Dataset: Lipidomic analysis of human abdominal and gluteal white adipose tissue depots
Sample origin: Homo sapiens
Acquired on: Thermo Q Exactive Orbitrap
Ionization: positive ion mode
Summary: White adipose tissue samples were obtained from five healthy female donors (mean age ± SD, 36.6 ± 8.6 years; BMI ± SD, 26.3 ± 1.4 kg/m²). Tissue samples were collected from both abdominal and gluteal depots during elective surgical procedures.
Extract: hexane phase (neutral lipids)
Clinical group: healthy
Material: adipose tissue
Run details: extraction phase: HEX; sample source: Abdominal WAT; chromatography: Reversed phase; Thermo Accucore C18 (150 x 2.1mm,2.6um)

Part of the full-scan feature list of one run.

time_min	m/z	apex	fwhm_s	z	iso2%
2.55	265.1802	1.3e5	13	-	-
2.55	353.2690	1.2e5	21	-	-
2.55	639.3991	4.3e4	27	-	-
2.55	509.8756	3.1e4	27	-	-
2.59	388.2620	1.2e6	11	-	-
2.59	553.4151	4.4e5	521	-	-
2.59	465.3624	3.1e5	468	-	-
2.59	320.3163	4.4e4	11	-	-
2.59	291.2317	3.8e4	35	-	-
2.59	369.8277	3.5e4	40	-	-
2.59	600.5204	3.4e4	43	-	-
2.63	640.4641	1.2e6	717	-	-
2.63	331.2247	1.5e5	16	-	-
2.63	326.2691	1.1e5	19	-	-
2.63	642.4707	1.0e5	444	-	-
2.63	285.2428	6.4e4	99	-	-
2.63	260.1576	4.2e4	64	-	-
2.63	484.3451	3.6e4	94	-	-
2.63	418.3048	3.6e4	24	-	-
2.63	733.5199	3.5e4	27	-	-
2.68	420.3326	7.1e5	556	-	-
2.68	311.2948	2.7e5	13	-	-
2.68	356.3528	1.0e5	21	-	-
2.68	516.3913	7.8e4	24	-	-
2.68	427.2462	6.1e4	91	-	-
2.68	646.4545	4.6e4	94	-	-
2.68	412.1898	3.3e4	21	-	-
2.72	472.3641	1.0e5	19	-	-
2.72	299.2222	9.4e4	11	-	-
2.72	448.4155	6.3e4	13	-	-
2.72	422.2905	4.4e4	48	-	-
2.77	706.4538	9.7e4	11	-	-
2.77	901.8062	3.5e4	80	-	-
2.81	251.0472	5.5e5	13	1	-
2.81	408.2305	3.1e5	13	1	-
2.81	363.1722	1.0e5	13	-	-
2.81	385.1541	7.5e4	16	-	-
2.81	460.2940	5.1e4	174	-	-
2.81	421.2911	3.7e4	77	-	-
2.86	321.2426	1.6e5	11	-	-
2.86	615.4876	1.1e5	166	-	-
2.86	428.3377	8.2e4	27	-	-
2.86	404.3377	3.7e4	96	-	-
2.90	463.1315	2.7e5	27	1	22
2.90	480.1581	1.5e5	27	1	30
2.90	690.4580	1.3e5	13	-	-
2.90	648.4691	1.3e5	11	-	-
2.90	508.1896	1.2e5	24	1	-
2.90	371.1017	1.1e5	30	-	-
2.90	485.1134	8.2e4	27	-	-
2.90	297.0829	7.4e4	29	-	-
2.90	834.6151	6.4e4	150	-	-
2.90	384.3112	6.2e4	51	-	-
2.90	747.5668	5.2e4	112	-	-
2.90	552.3942	4.3e4	91	-	-
2.94	445.1210	5.6e4	21	-	-
2.94	448.8384	4.9e4	32	-	-
2.94	836.7707	4.2e4	24	-	-
2.99	358.3684	5.1e5	59	1	9
2.99	323.2221	1.5e5	13	-	-
2.99	571.4617	1.3e5	142	-	-
2.99	544.3855	1.0e5	11	-	-
2.99	386.2903	5.7e4	22	-	-
2.99	527.8693	5.0e4	91	-	-
2.99	878.6408	3.8e4	40	-	-
2.99	373.1214	3.7e4	32	-	-
2.99	499.8461	3.3e4	77	-	-
3.03	604.4428	2.4e5	13	-	-
3.03	330.3370	1.9e5	171	-	-
3.03	491.1127	8.0e4	176	-	-
3.03	530.3493	6.7e4	11	-	-
3.03	580.9174	6.6e4	107	-	-
3.03	450.3217	6.6e4	96	-	-
3.03	502.3177	6.2e4	11	-	-
3.03	602.9304	6.1e4	115	-	-
3.03	864.7648	3.9e4	29	-	-
3.08	500.3594	1.0e5	11	-	-
3.08	686.4965	9.9e4	302	-	-
3.08	790.5892	9.1e4	187	1	-
3.08	426.3947	4.5e4	19	-	-
3.08	592.3734	4.1e4	59	-	-
3.08	374.0635	3.6e4	77	-	-
3.12	560.4170	4.1e5	11	-	-
3.12	311.2564	1.2e5	88	-	-
3.12	411.1726	1.0e5	67	-	-
3.12	456.2307	7.1e4	48	-	-
3.12	504.3209	5.2e4	128	-	-
3.12	398.3635	4.5e4	11	-	-
3.12	453.1667	3.4e4	13	-	-
3.17	380.3377	4.5e5	19	1	-
3.17	363.3109	1.8e5	19	-	-
3.17	289.2741	1.3e5	112	-	-
3.17	548.3470	5.3e4	142	-	-
3.21	341.2688	8.0e4	150	-	-
3.21	508.3691	4.0e4	96	-	-
3.21	299.3507	3.8e4	22	-	-
3.21	358.8544	3.3e4	14	-	-
3.21	338.3421	3.2e4	30	-	-
3.26	284.3315	8.8e5	217	1	-
3.26	482.4060	7.7e5	110	1	-
3.26	516.3906	5.7e5	11	1	-
3.26	336.3112	5.0e5	16	1	-
3.26	319.2847	4.9e5	16	-	-
3.26	376.2701	1.6e5	11	-	-
3.26	352.3214	9.7e4	13	-	-
3.30	470.8530	6.1e4	139	-	-
3.30	703.5402	6.0e4	144	-	-
3.30	370.1290	4.6e4	72	-	-
3.30	505.1286	3.9e4	51	-	-
3.35	742.5008	1.3e6	11	1	-
3.35	275.2585	3.3e5	16	-	-
3.35	292.2849	8.6e4	19	-	-
3.35	320.3162	6.9e4	16	-	-
3.35	331.3404	5.4e4	70	-	-
3.35	768.7077	5.3e4	177	-	-
3.35	514.4114	4.2e4	24	-	-
3.35	440.3178	4.1e4	46	-	-
3.35	251.1645	4.0e4	32	-	-
3.35	409.2337	3.9e4	24	-	-
3.39	438.3797	1.1e6	24	1	-
3.39	702.4946	1.0e6	13	1	-
3.39	472.3640	6.2e5	13	1	-
3.39	728.4888	2.0e5	11	1	-
3.39	700.4590	2.0e5	11	-	-
3.39	421.3361	1.9e5	297	-	-
3.39	267.1230	1.8e5	11	-	-
3.39	412.3061	1.7e5	11	-	-
3.39	705.4145	1.3e5	11	-	-
3.39	688.4790	1.0e5	11	-	-
3.39	602.4275	8.1e4	75	-	-
3.39	536.8919	6.8e4	107	-	-
3.39	306.3004	6.1e4	72	-	-
3.39	314.3421	5.0e4	59	-	-
3.39	426.3248	4.9e4	86	-	-
3.39	482.8561	4.2e4	126	-	-
3.44	315.2324	4.7e5	8	-	-
3.44	721.3896	2.0e5	11	-	-
3.44	672.4481	6.7e4	11	-	-
3.44	396.3683	5.5e4	110	-	-
3.44	427.3897	5.1e4	30	-	-
3.44	373.2750	4.2e4	27	-	-
3.44	463.0813	3.8e4	24	-	-
3.44	446.3480	3.7e4	16	-	-
3.48	659.5142	8.3e4	144	-	-
3.48	736.6099	5.1e4	156	-	-
3.48	429.1225	4.6e4	94	-	-
3.53	337.2352	1.4e6	11	-	-
3.53	360.3112	8.1e5	11	-	-
3.53	332.2799	4.5e5	11	-	-
3.53	377.3267	1.4e5	169	-	-
3.53	385.3792	5.7e4	59	-	-
3.53	711.5972	3.4e4	13	-	-
3.57	356.3891	6.5e4	142	-	-
3.57	453.1665	3.7e4	16	-	-
3.62	428.3379	5.3e5	11	1	-
3.62	333.3003	1.6e5	139	-	-
3.62	368.2801	8.4e4	11	-	-
3.62	755.5326	6.1e4	19	-	-
3.62	524.3745	5.5e4	27	-	-
3.62	646.9569	4.1e4	32	-	-
3.66	394.3534	6.2e5	91	-	-
3.66	733.5193	8.1e4	91	-	-
3.66	425.2880	6.9e4	27	-	-
3.66	485.3611	6.4e4	11	-	-
3.66	261.0929	4.5e4	83	-	-
3.66	269.1751	3.9e4	21	-	-
3.71	576.3780	4.5e4	54	-	-
3.71	479.2624	4.2e4	32	-	-
3.71	260.1577	3.7e4	21	-	-
3.75	484.4174	1.7e5	19	-	-
3.75	637.3060	1.7e5	118	1	-
3.75	689.9944	1.4e5	115	-	-
3.75	711.5057	1.3e5	77	-	-
3.75	600.5206	4.0e4	24	-	-
3.80	654.3328	6.9e5	177	1	8
3.80	320.3163	3.6e4	19	-	-
3.84	271.1909	1.4e6	8	-	-
3.84	425.2307	1.3e6	8	-	-
3.84	496.4216	3.0e5	195	-	-
3.84	645.4668	2.7e5	88	-	-
3.84	381.3117	1.8e5	13	-	-
3.84	628.4999	9.4e4	158	-	-
3.84	429.2620	6.8e4	128	-	-
3.84	446.3486	6.7e4	24	-	-
3.84	374.0636	5.9e4	83	-	-
3.88	350.3269	3.1e5	144	1	-
3.88	337.2354	2.8e5	11	-	-
3.88	384.3113	2.7e5	13	-	-
3.88	484.4370	2.1e5	16	1	-
3.88	353.3421	1.9e5	13	-	-
3.88	328.3578	1.2e5	174	-	-
3.88	398.4002	9.8e4	13	-	-
3.88	370.3687	8.3e4	37	-	-
3.88	624.4586	8.2e4	27	-	-
3.88	712.6092	6.8e4	230	-	-
3.88	690.4966	4.9e4	19	-	-
3.88	486.3802	4.9e4	16	-	-
3.93	375.3222	3.2e5	177	-	-
3.93	585.4776	5.2e4	88	-	-
3.93	611.5451	5.0e4	203	-	-
